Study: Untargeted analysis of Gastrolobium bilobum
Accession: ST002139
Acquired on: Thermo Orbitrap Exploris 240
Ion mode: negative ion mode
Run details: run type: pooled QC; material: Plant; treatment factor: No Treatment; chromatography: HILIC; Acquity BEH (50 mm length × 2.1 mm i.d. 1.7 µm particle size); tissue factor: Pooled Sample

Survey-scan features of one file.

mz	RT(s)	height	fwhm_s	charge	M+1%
395.2442	10	2.8e5	1	1	18
596.3345	10	2.8e5	1	1	35
410.2913	10	2.6e5	1	-	-
379.1947	10	2.5e5	1	-	-
117.9287	10	2.4e5	2	-	-
60.7800	10	2.1e5	2	-	-
80.9168	10	1.8e5	1	-	-
297.2436	10	1.7e5	1	-	-
371.1532	10	1.5e5	2	-	-
171.0663	10	1.4e5	2	-	-
439.3068	10	1.4e5	1	-	-
63.9926	10	1.4e5	2	-	-
277.1843	10	1.4e5	2	-	-
216.0876	10	1.3e5	2	-	-
291.1988	10	1.1e5	2	-	-
339.2002	10	1.1e5	4	-	-
114.9341	10	1.1e5	2	-	-
318.9798	10	1.0e5	8	-	-
353.2005	10	9.5e4	2	-	-
317.1395	10	7.3e4	2	-	-
82.9719	10	7.3e4	2	-	-
369.3012	10	6.3e4	1	-	-
115.0037	10	4.7e4	2	-	-
189.0405	10	4.2e4	2	-	-
398.3278	10	4.9e5	1	-	-
355.1583	10	4.7e5	1	1	20
238.0721	10	3.7e5	1	-	-
191.0198	10	3.6e5	4	1	13
102.9320	10	3.5e5	4	-	-
683.2622	10	3.3e5	1	-	-
685.2606	10	3.2e5	1	-	-
427.2813	10	3.0e5	1	1	26
459.3079	10	2.8e5	2	-	-
281.1396	10	2.5e5	1	-	-
325.1659	10	2.4e5	1	-	-
564.0063	10	2.4e5	1	3	83
134.8653	10	2.0e5	2	-	-
355.1762	10	1.9e5	2	-	-
566.0051	10	1.7e5	1	-	-
272.1867	10	1.6e5	1	-	-
327.1630	10	1.3e5	1	-	-
562.0077	10	1.3e5	1	-	-
271.0825	10	1.2e5	1	-	-
128.9285	10	1.2e5	4	-	-
280.1556	10	1.1e5	1	-	-
303.1600	10	9.6e4	1	-	-
305.2156	10	8.8e4	1	-	-
118.9269	10	8.8e4	2	-	-
155.8741	10	8.7e4	3	-	-
177.0957	10	8.5e4	1	-	-
294.1349	10	8.4e4	1	-	-
446.2223	10	8.2e4	1	-	-
364.2857	10	8.1e4	1	-	-
102.9379	10	8.1e4	4	-	-
62.9854	10	6.1e4	2	-	-
307.1554	10	5.9e4	2	-	-
157.9314	10	3.7e4	8	-	-
202.0727	10	3.4e4	3	-	-
418.2732	11	3.5e5	1	-	-
385.2960	11	3.4e5	1	-	-
384.2150	11	2.9e5	1	-	-
132.8678	11	2.7e5	3	-	-
353.1610	11	2.4e5	2	-	-
420.2885	11	2.1e5	2	-	-
432.2712	11	2.1e5	1	-	-
458.2876	11	1.9e5	1	-	-
403.2810	11	1.7e5	1	-	-
152.0354	11	1.5e5	1	-	-
233.9297	11	1.4e5	5	-	-
297.2072	11	1.3e5	1	-	-
136.8630	11	9.5e4	4	-	-
422.2859	11	9.3e4	1	-	-
325.2388	11	7.4e4	1	-	-
371.1703	11	4.0e4	2	-	-
232.9315	11	4.8e5	4	1	21
501.2688	11	4.4e5	1	-	-
309.2073	11	3.7e5	2	-	-
295.1552	11	3.5e5	1	-	-
271.2280	11	3.4e5	1	-	-
311.1503	11	2.6e5	1	1	18
229.9372	11	2.4e5	4	-	-
421.2265	11	2.4e5	1	-	-
283.1915	11	2.0e5	1	-	-
325.2022	11	1.5e5	1	-	-
269.1760	11	1.5e5	1	-	-
425.3272	11	1.5e5	1	-	-
341.1774	11	1.4e5	2	-	-
455.2636	11	1.1e5	1	-	-
323.1502	11	8.3e4	2	-	-
281.1759	11	8.1e4	1	-	-
335.2238	11	7.9e4	1	-	-
297.1705	11	7.4e4	2	-	-
341.1609	11	7.2e4	2	-	-
444.2969	11	6.4e4	2	-	-
226.1813	11	4.6e4	1	-	-
188.9499	11	3.6e4	3	-	-
430.2270	11	4.9e5	1	-	-
186.9198	11	3.9e5	1	-	-
309.1719	11	3.3e5	2	1	16
307.1945	11	3.2e5	2	-	-
121.0295	11	3.2e5	1	-	-
209.1547	11	3.2e5	1	-	-
240.1606	11	3.1e5	1	-	-
403.2084	11	2.7e5	1	-	-
418.2196	11	2.7e5	1	1	27
432.3332	11	2.6e5	1	-	-
423.1531	11	2.6e5	1	-	-
321.2101	11	2.5e5	1	-	-
299.1500	11	2.3e5	1	-	-
449.3237	11	2.2e5	1	-	-
449.2788	11	2.2e5	2	-	-
255.1602	11	1.3e5	1	-	-
353.0698	11	1.3e5	1	-	-
401.2294	11	1.1e5	1	-	-
405.2045	11	8.3e4	2	-	-
391.2002	11	7.4e4	2	-	-
455.3007	11	7.4e4	1	-	-
341.2333	11	6.9e4	2	-	-
283.1552	11	6.3e4	2	-	-
188.9419	11	6.0e4	4	-	-
257.2123	11	5.8e4	3	-	-
155.0714	11	5.5e4	2	-	-
203.9368	11	4.0e4	2	-	-
207.1025	11	3.4e4	2	-	-
447.3074	11	4.3e5	2	1	30
165.0557	11	3.9e5	1	-	-
274.1772	11	3.7e5	1	-	-
416.3384	11	3.7e5	1	-	-
219.0984	11	3.6e5	1	-	-
463.3024	11	3.4e5	2	1	23
337.1734	11	2.9e5	1	-	-
99.0200	11	2.8e5	1	-	-
446.3125	11	2.8e5	2	-	-
281.0456	11	2.8e5	1	-	-
433.3278	11	2.7e5	1	-	-
337.2040	11	2.3e5	1	-	-
315.0512	11	2.1e5	1	-	-
241.1446	11	1.9e5	2	-	-
271.0280	11	1.5e5	1	-	-
351.2205	11	1.4e5	1	-	-
436.2839	11	1.4e5	2	-	-
305.1758	11	1.4e5	1	-	-
199.0612	11	1.3e5	1	-	-
229.1808	11	9.1e4	2	-	-
492.2927	11	9.0e4	1	-	-
112.9373	11	8.2e4	1	-	-
254.1398	11	7.4e4	2	-	-
119.9470	11	6.0e4	3	-	-
231.0510	11	4.8e4	2	-	-
479.2981	11	3.8e4	2	-	-
249.1496	12	5.0e5	1	-	-
199.0248	12	5.0e5	1	-	-
291.1603	12	4.3e5	1	-	-
439.1905	12	3.9e5	1	1	37
279.1636	12	3.2e5	1	-	-
183.0047	12	2.9e5	1	-	-
466.1724	12	1.9e5	1	-	-
323.1881	12	1.2e5	2	-	-
327.0535	12	9.5e4	1	-	-
233.1030	12	7.6e4	2	-	-
327.2540	12	6.0e4	2	-	-
157.8718	12	3.8e4	3	-	-
119.9243	12	3.5e4	2	-	-
299.1865	12	3.5e5	1	1	19
313.2385	12	3.3e5	2	-	-
377.0698	12	2.9e5	1	-	-
227.1289	12	2.6e5	2	-	-
500.0927	12	2.3e5	1	-	-
502.0904	12	2.0e5	1	-	-
331.1877	12	2.0e5	1	-	-
57.9757	12	1.9e5	1	-	-
475.0713	12	1.7e5	1	-	-
263.1654	12	1.7e5	2	-	-
157.9010	12	1.7e5	1	-	-
473.0737	12	1.3e5	1	-	-
395.2451	12	1.2e5	1	-	-
381.2308	12	1.2e5	1	-	-
302.1975	12	1.2e5	1	-	-
325.1294	12	6.8e4	3	-	-
415.1794	12	6.7e4	1	-	-
477.2818	12	6.6e4	1	-	-
333.1684	12	6.1e4	2	-	-
435.2710	12	4.6e4	1	-	-
475.1971	12	3.4e4	2	-	-
91.0244	12	3.3e4	3	-	-
299.2228	12	3.8e5	1	-	-
216.0990	12	2.7e5	1	-	-
495.2567	12	2.3e5	1	-	-
225.1132	12	1.9e5	2	-	-
211.0612	12	1.7e5	2	-	-
378.2507	12	1.5e5	1	-	-
98.0247	12	1.5e5	1	-	-
213.1133	12	1.3e5	2	-	-
303.1559	12	1.1e5	1	-	-
497.2537	12	1.1e5	1	-	-
329.2334	13	4.9e5	1	1	25
254.1762	13	2.0e5	2	-	-
285.2437	13	1.3e5	1	-	-
207.0775	13	9.6e4	1	-	-
332.0220	13	7.7e4	1	-	-
129.9364	13	5.9e4	3	-	-
182.0095	13	5.1e4	1	-	-
465.3182	13	3.9e4	1	-	-
146.9386	13	3.1e4	2	-	-
267.1602	13	2.9e5	1	-	-
225.0170	13	2.5e5	1	-	-
199.0976	13	1.8e5	2	-	-
201.1497	13	1.6e5	2	-	-
420.2357	13	1.2e5	2	-	-
194.9886	13	4.7e4	8	-	-
249.9221	13	4.0e4	2	-	-
288.1815	13	3.5e4	2	-	-
472.2486	13	3.1e5	1	1	18
327.2179	13	2.4e5	3	1	17
187.1340	13	2.1e5	3	-	-
141.0921	13	1.8e5	1	-	-
283.0612	13	1.8e5	1	-	-
270.2074	13	1.7e5	2	-	-
404.1927	13	1.7e5	2	-	-
285.0071	13	1.6e5	1	-	-
315.0512	13	1.6e5	1	-	-
250.0058	13	1.4e5	1	-	-
409.2529	13	1.4e5	1	-	-
455.2587	13	1.2e5	1	-	-
441.1223	13	1.1e5	2	-	-
154.0145	13	4.6e4	1	-	-
199.8049	13	4.6e4	2	-	-
159.1027	13	3.7e5	1	-	-
171.1027	13	3.0e5	1	-	-
112.9879	13	2.5e5	1	-	-
297.1346	13	1.5e5	1	-	-
167.0019	13	1.4e5	1	-	-
287.2228	13	1.2e5	1	-	-
229.9011	13	7.6e4	3	-	-
113.0244	13	6.2e4	2	-	-
124.9840	13	6.1e4	2	-	-
196.0252	13	6.0e4	2	-	-
399.2752	13	5.5e4	1	-	-
231.1239	13	5.1e4	1	-	-
162.9398	13	3.9e4	3	-	-
256.1555	14	3.3e5	1	-	-
329.1607	14	1.9e5	1	-	-
185.0091	14	1.9e5	1	-	-
349.2096	14	1.7e5	1	-	-
256.1919	14	1.3e5	1	-	-
253.1082	14	6.7e4	3	-	-
136.8917	14	4.6e5	4	-	-
256.0409	14	4.2e5	1	-	-
342.1015	14	3.7e5	1	-	-
336.9989	14	2.8e5	1	-	-
167.0349	14	1.8e5	1	-	-
322.1872	14	1.2e5	1	-	-
305.1717	14	1.1e5	2	-	-
111.0088	14	7.3e4	2	-	-
279.1596	14	5.5e4	2	-	-
216.8537	14	4.7e4	3	-	-
241.1064	14	2.9e5	1	-	-
145.0871	14	2.6e5	2	-	-
127.1129	14	2.3e5	1	-	-
273.1706	14	2.0e5	1	-	-
99.0087	14	1.9e5	1	-	-
135.8948	14	1.6e5	3	-	-
240.1605	14	1.6e5	1	-	-
227.0563	14	1.3e5	4	-	-
213.0405	14	7.8e4	2	-	-
137.8918	14	7.5e4	3	-	-
357.2281	14	7.1e4	2	-	-
234.8322	14	4.1e4	3	-	-
406.2085	14	3.7e5	1	-	-
68.9958	14	1.8e5	7	-	-
297.1703	14	1.1e5	1	-	-
132.9002	14	1.1e5	2	-	-
365.1947	14	1.0e5	1	-	-
255.0867	15	4.7e5	1	-	-
227.1288	15	2.3e5	2	-	-
315.1814	15	2.0e5	2	-	-
163.0402	15	2.0e5	1	-	-
301.1659	15	1.6e5	1	-	-
238.0722	15	1.4e5	2	-	-
353.1606	15	1.1e5	1	-	-
213.0769	15	9.8e4	3	-	-
385.1869	15	8.5e4	1	-	-
271.1550	15	8.4e4	3	-	-
357.1920	15	8.1e4	1	-	-
183.0662	15	7.6e4	5	-	-
308.0922	15	4.7e5	1	1	13
137.0244	15	4.3e5	1	-	-
113.0608	15	4.2e5	1	-	-
211.1339	15	4.1e5	1	-	-
301.0906	15	4.1e5	1	-	-
179.0350	15	3.6e5	1	-	-
272.0753	15	2.8e5	1	-	-
257.1395	15	2.7e5	1	-	-
271.0824	15	2.6e5	1	-	-
165.0193	15	2.6e5	1	-	-
243.1239	15	2.1e5	1	-	-
213.1132	15	1.7e5	1	-	-
241.1447	15	1.3e5	1	-	-
297.0979	15	1.2e5	1	-	-
305.2155	15	1.0e5	1	-	-
367.1764	15	9.6e4	1	-	-
257.1028	15	6.5e4	2	-	-
169.0143	15	3.4e5	1	-	-
371.1712	15	2.8e5	1	-	-
314.0130	15	2.8e5	1	-	-
200.1291	15	2.2e5	1	-	-
283.0823	15	2.0e5	1	-	-
117.0193	15	1.6e5	1	-	-
199.0976	15	1.6e5	2	-	-
199.0613	15	9.6e4	2	-	-
283.1189	15	6.7e4	3	-	-
243.0872	15	6.4e4	2	-	-
269.1311	15	3.0e5	1	-	-
181.0142	15	1.4e5	1	-	-
389.1248	15	1.1e5	4	-	-
237.0768	15	6.8e4	2	-	-
155.0713	15	4.9e4	1	-	-
197.8079	16	1.1e5	3	-	-
227.0606	16	8.5e4	2	-	-
187.8609	16	4.4e5	1	-	-
199.9813	16	3.1e5	1	-	-
132.8678	16	3.0e5	1	-	-
71.0138	16	3.0e5	1	-	-
243.8993	16	2.7e5	2	-	-
189.8580	16	2.5e5	1	-	-
245.8948	16	9.9e4	2	-	-
162.8390	16	8.9e4	1	-	-
195.8109	16	7.0e4	4	-	-
265.9121	16	6.4e4	2	-	-
304.0859	16	5.5e4	2	-	-
134.8652	16	3.2e5	2	-	-
124.9840	16	2.4e5	2	-	-
377.0704	16	1.8e5	1	-	-
183.0370	16	1.5e5	2	-	-
136.8630	16	1.4e5	2	-	-
184.0615	16	1.4e5	5	-	-
129.9758	16	1.3e5	6	-	-
559.3121	16	1.1e5	1	-	-
190.9285	16	1.0e5	3	-	-
155.8741	16	7.5e4	1	-	-
160.8421	16	7.1e4	1	-	-
362.8752	16	6.9e4	3	-	-
88.0040	16	6.8e4	4	-	-
346.1145	16	5.2e4	1	-	-
175.9812	16	4.2e4	2	-	-
157.8718	16	4.0e4	2	-	-
165.0227	16	3.9e4	6	-	-
256.0409	16	3.7e4	2	-	-
116.9285	17	4.8e5	1	-	-
169.8340	17	4.4e5	1	-	-
167.8367	17	4.0e5	1	-	-
171.8315	17	2.9e5	1	-	-
196.8531	17	1.5e5	1	-	-
194.8556	17	1.4e5	1	-	-
216.0877	17	6.0e4	1	-	-
159.8868	17	5.0e4	1	-	-
121.9441	17	4.4e4	5	-	-
223.9001	17	3.3e4	5	-	-
228.9941	17	2.2e5	9	-	-
171.0121	17	1.4e5	1	-	-
197.9631	17	1.1e5	5	-	-
215.8769	17	3.4e4	5	-	-
182.9886	17	4.9e5	10	1	5
280.0310	17	1.6e5	1	-	-
153.8686	17	1.1e5	3	-	-
155.8657	17	8.6e4	2	-	-
329.1241	17	6.3e4	2	-	-
156.0182	17	3.9e4	2	-	-
98.9391	17	2.7e5	1	-	-
117.9287	17	7.7e4	5	-	-
181.0143	17	7.5e4	2	-	-
253.0119	17	7.0e4	1	-	-
102.9568	17	5.0e4	4	-	-
273.0436	17	4.9e4	3	-	-
208.9346	17	4.3e4	3	-	-
204.9247	17	3.5e4	5	-	-
194.9058	18	2.2e5	4	-	-
299.9192	18	1.2e5	6	-	-
355.1583	18	1.2e5	4	-	-
119.9470	18	1.1e5	5	-	-
216.8538	18	9.1e4	3	-	-
221.9028	18	7.3e4	11	-	-
213.8797	18	6.9e4	5	-	-
128.9286	18	4.9e4	6	-	-
114.9340	18	3.8e4	5	-	-
230.9011	18	3.5e4	5	-	-
247.9599	18	3.4e4	5	-	-
273.8913	18	3.0e4	4	-	-
159.9191	18	2.9e4	2	-	-
219.8722	18	2.9e4	3	-	-
229.9010	18	2.8e5	5	-	-
287.0229	18	2.0e5	2	1	18
212.9109	18	1.1e5	4	-	-
113.0244	18	9.9e4	2	-	-
200.8588	18	7.0e4	4	-	-
164.0353	18	5.2e4	2	-	-
212.9497	18	4.6e4	2	-	-
170.8333	18	4.1e4	5	-	-
283.9867	18	3.8e4	3	-	-
180.9730	18	3.6e4	5	-	-
